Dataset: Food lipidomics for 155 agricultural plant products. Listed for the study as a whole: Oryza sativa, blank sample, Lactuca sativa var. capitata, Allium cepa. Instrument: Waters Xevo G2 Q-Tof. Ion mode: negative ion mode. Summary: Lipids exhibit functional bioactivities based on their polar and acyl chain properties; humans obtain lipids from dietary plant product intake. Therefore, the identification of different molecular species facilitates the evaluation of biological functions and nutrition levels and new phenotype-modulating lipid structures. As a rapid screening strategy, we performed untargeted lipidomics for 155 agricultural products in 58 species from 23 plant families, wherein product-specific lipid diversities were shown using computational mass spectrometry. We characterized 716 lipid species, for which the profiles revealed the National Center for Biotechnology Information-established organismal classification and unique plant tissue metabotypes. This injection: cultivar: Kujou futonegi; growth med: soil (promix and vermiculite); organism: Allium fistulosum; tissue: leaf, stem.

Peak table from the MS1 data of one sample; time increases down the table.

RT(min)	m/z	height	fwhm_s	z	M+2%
1.39	169.8786	2.0e2	2	-	-
1.40	929.4790	4.2e2	5	-	-
1.40	206.9737	3.2e2	2	-	-
1.41	162.8418	3.4e2	2	-	-
1.41	889.4413	3.8e2	3	-	-
1.41	263.8916	4.3e2	2	-	-
1.43	255.8232	5.4e2	4	-	-
1.43	669.4478	2.2e2	2	-	-
1.43	194.0833	2.6e2	2	-	-
1.44	158.9762	6.2e2	3	-	-
1.44	917.4405	3.7e2	2	-	-
1.44	785.4249	2.1e2	3	-	-
1.45	261.8946	4.3e2	5	-	-
1.45	293.1773	3.7e2	2	-	-
1.45	695.4596	2.0e2	1	-	-
1.45	194.0789	3.7e2	2	-	-
1.46	757.4024	3.2e2	3	-	-
1.46	513.3009	3.2e2	2	-	-
1.46	197.8067	7.2e2	3	-	-
1.46	261.8887	4.3e2	3	-	-
1.46	514.3069	2.4e2	1	-	-
1.46	669.4513	2.4e2	2	-	-
1.46	178.9772	2.2e2	4	-	-
1.47	109.0405	6.6e2	3	-	-
1.48	721.4119	2.0e2	2	-	-
1.48	263.8928	8.0e2	2	-	-
1.48	199.8088	3.2e2	2	-	-
1.48	182.9274	2.0e2	2	-	-
1.48	671.4833	2.2e2	2	-	-
1.49	757.3949	4.2e2	2	-	-
1.49	297.8689	2.8e2	2	-	-
1.49	576.3026	2.7e2	2	-	-
1.49	206.9735	6.3e2	2	-	-
1.49	178.9837	3.3e2	2	-	-
1.49	362.2947	2.1e2	2	-	-
1.50	549.2850	5.2e2	3	1	-
1.50	513.3029	4.8e2	2	-	-
1.51	560.3188	4.5e2	4	-	-
1.51	257.8229	4.4e2	2	-	-
1.52	695.4643	2.3e2	2	-	-
1.52	210.9519	6.8e2	2	-	-
1.53	255.8223	5.1e2	3	-	-
1.53	320.7252	2.5e2	3	-	-
1.53	206.9766	2.5e2	2	-	-
1.54	666.0792	3.6e2	4	-	-
1.54	261.8970	3.4e2	4	-	-
1.54	169.8813	2.2e2	3	-	-
1.54	125.8732	4.7e2	2	-	-
1.54	137.0083	5.8e2	1	-	-
1.54	324.7142	3.7e2	2	-	-
1.55	252.9991	2.8e2	2	-	-
1.55	162.8383	3.4e2	3	-	-
1.56	223.8361	3.1e2	2	-	-
1.56	326.1914	2.7e2	2	-	-
1.56	303.9360	2.5e2	3	-	-
1.56	263.8860	5.0e2	2	-	-
1.56	132.8681	1.9e2	2	-	-
1.56	565.3280	5.1e2	3	-	-
1.56	504.3137	3.1e2	2	-	-
1.57	666.0561	3.8e2	3	-	-
1.57	187.8600	2.1e2	2	-	-
1.58	559.3132	4.7e2	1	-	-
1.58	210.9472	4.5e2	2	-	-
1.58	566.3346	2.6e2	2	-	-
1.58	206.9718	2.0e2	6	-	-
1.58	303.9455	4.2e2	2	-	-
1.58	137.0119	2.6e2	4	-	-
1.58	160.8486	2.6e2	2	-	-
1.58	148.0510	1.9e2	1	-	-
1.59	158.9773	6.2e2	3	-	-
1.59	195.8076	3.2e2	3	-	-
1.59	671.4702	2.5e2	3	-	-
1.59	299.8678	2.2e2	2	-	-
1.59	672.4755	2.0e2	2	-	-
1.59	109.0417	7.5e2	3	-	-
1.59	565.3382	5.7e2	3	-	-
1.60	223.8413	2.5e2	2	-	-
1.60	447.2572	2.2e2	2	-	-
1.61	320.7203	4.6e2	3	-	-
1.61	257.8200	5.6e2	5	-	-
1.61	669.4433	3.1e2	3	1	-
1.61	199.8055	3.4e2	5	-	-
1.63	666.0673	5.0e2	3	-	-
1.63	160.8400	3.5e2	2	-	-
1.63	576.2041	3.4e2	5	-	-
1.63	305.9394	3.0e2	2	-	-
1.64	263.8950	4.3e2	3	-	-
1.64	671.4524	3.8e2	1	-	-
1.64	158.9738	6.0e2	7	-	-
1.65	565.3314	6.8e2	1	-	-
1.65	101.9341	3.4e2	2	-	-
1.65	669.4528	2.6e2	3	-	-
1.65	297.8730	2.2e2	5	-	-
1.65	174.9591	2.2e2	2	-	-
1.66	195.8148	3.9e2	2	-	-
1.66	182.8409	2.9e2	2	-	-
1.66	670.4588	2.4e2	2	-	-
1.66	303.9397	2.2e2	3	-	-
1.66	666.0591	3.7e2	2	-	-
1.67	102.9481	2.3e2	2	-	-
1.67	320.7186	4.6e2	1	-	-
1.67	299.8673	2.7e2	3	-	-
1.67	259.8175	2.6e2	7	-	-
1.67	305.9348	2.0e2	2	-	-
1.68	195.8103	6.5e2	4	-	-
1.68	322.7139	4.2e2	2	-	-
1.69	223.8431	2.8e2	1	-	-
1.69	142.8819	2.7e2	3	-	-
1.70	298.9991	2.5e2	3	-	-
1.70	565.3406	4.6e2	2	-	-
1.70	341.0554	4.4e2	2	-	-
1.71	160.8434	6.2e2	2	-	-
1.71	100.9367	5.7e2	2	-	-
1.71	137.0068	4.0e2	2	-	-
1.71	252.9999	2.4e2	1	-	-
1.72	144.8839	2.8e2	2	-	-
1.72	695.4730	2.5e2	2	-	-
1.72	671.4608	3.2e2	2	-	-
1.72	144.9258	2.2e2	4	-	-
1.73	320.7134	6.4e2	2	-	-
1.73	339.9151	2.0e2	3	-	-
1.73	116.9280	2.3e2	2	-	-
1.73	106.0417	2.1e2	2	-	-
1.74	297.8686	4.4e2	3	-	-
1.74	320.7191	3.8e2	2	-	-
1.74	187.8558	3.6e2	2	-	-
1.74	696.4699	3.6e2	4	-	-
1.74	263.8881	3.5e2	2	-	-
1.74	206.9725	3.1e2	1	-	-
1.75	109.0401	6.3e2	16	-	-
1.75	305.9424	2.0e2	3	-	-
1.75	255.8228	5.2e2	3	-	-
1.75	137.0108	4.7e2	2	-	-
1.75	159.9766	3.4e2	3	-	-
1.75	223.8432	2.9e2	4	-	-
1.75	565.3321	2.4e2	2	-	-
1.76	162.8411	4.1e2	4	-	-
1.76	303.9447	3.2e2	6	-	-
1.77	255.8278	4.6e2	5	-	-
1.77	158.9744	4.0e2	4	-	-
1.77	320.7140	4.0e2	5	-	-
1.77	177.9065	2.5e2	6	-	-
1.79	261.8904	6.5e2	4	-	-
1.79	144.8842	3.3e2	3	-	-
1.79	561.3344	3.0e2	3	-	-
1.80	257.8248	4.6e2	4	-	-
1.80	671.4676	3.4e2	6	-	-
1.80	109.0436	2.3e2	4	-	-
1.81	257.8182	7.5e2	6	-	-
1.81	210.9500	3.8e2	3	-	-
1.82	197.8077	6.5e2	7	-	-
1.82	669.4471	3.2e2	2	-	-
1.82	695.4487	3.8e2	2	-	-
1.83	564.3290	4.9e2	2	-	-
1.83	137.0094	3.4e2	2	-	-
1.83	299.8680	3.1e2	5	-	-
1.83	716.3921	4.2e2	1	-	-
1.84	195.8109	5.2e2	4	-	-
1.84	303.9406	3.2e2	4	-	-
1.84	144.9269	2.0e2	3	-	-
1.84	324.7156	1.9e2	1	-	-
1.84	142.8815	4.6e2	2	-	-
1.85	137.0090	3.4e2	5	-	-
1.85	869.4782	2.9e2	4	-	-
1.85	259.8165	2.3e2	4	-	-
1.86	255.8236	5.4e2	6	-	-
1.86	162.8410	3.5e2	2	-	-
1.86	691.4458	2.2e2	3	-	-
1.86	177.9017	2.0e2	2	-	-
1.87	124.0481	3.8e2	3	-	-
1.88	540.3340	6.2e2	2	-	-
1.88	158.9767	6.1e2	5	-	-
1.88	297.8679	2.3e2	2	-	-
1.89	324.7080	3.1e2	1	-	-
1.89	197.8096	5.8e2	2	-	-
1.89	341.9143	2.2e2	3	-	-
1.90	541.3339	3.2e2	3	-	-
1.90	318.7142	3.0e2	1	-	-
1.90	162.8370	2.6e2	2	-	-
1.90	263.8849	2.4e2	5	-	-
1.91	540.3344	7.6e2	1	-	-
1.91	144.8809	3.9e2	2	-	-
1.91	566.3510	3.1e2	2	-	-
1.91	693.4416	2.8e2	2	-	-
1.91	144.9222	2.7e2	1	-	-
1.92	263.8905	4.4e2	2	-	-
1.92	320.7192	4.3e2	3	-	-
1.92	210.9514	3.2e2	1	-	-
1.92	123.0575	2.6e2	3	-	-
1.93	158.9751	5.3e2	3	-	-
1.93	303.9395	2.9e2	3	-	-
1.93	194.0779	2.6e2	1	-	-
1.93	259.8132	3.1e2	2	-	-
1.94	255.8176	3.2e2	2	-	-
1.94	223.8400	2.6e2	6	-	-
1.94	253.0002	2.2e2	2	-	-
1.94	566.3452	3.5e2	2	-	-
1.94	199.8050	3.2e2	5	-	-
1.96	255.8230	5.3e2	2	-	-
1.96	399.9245	2.4e2	3	-	-
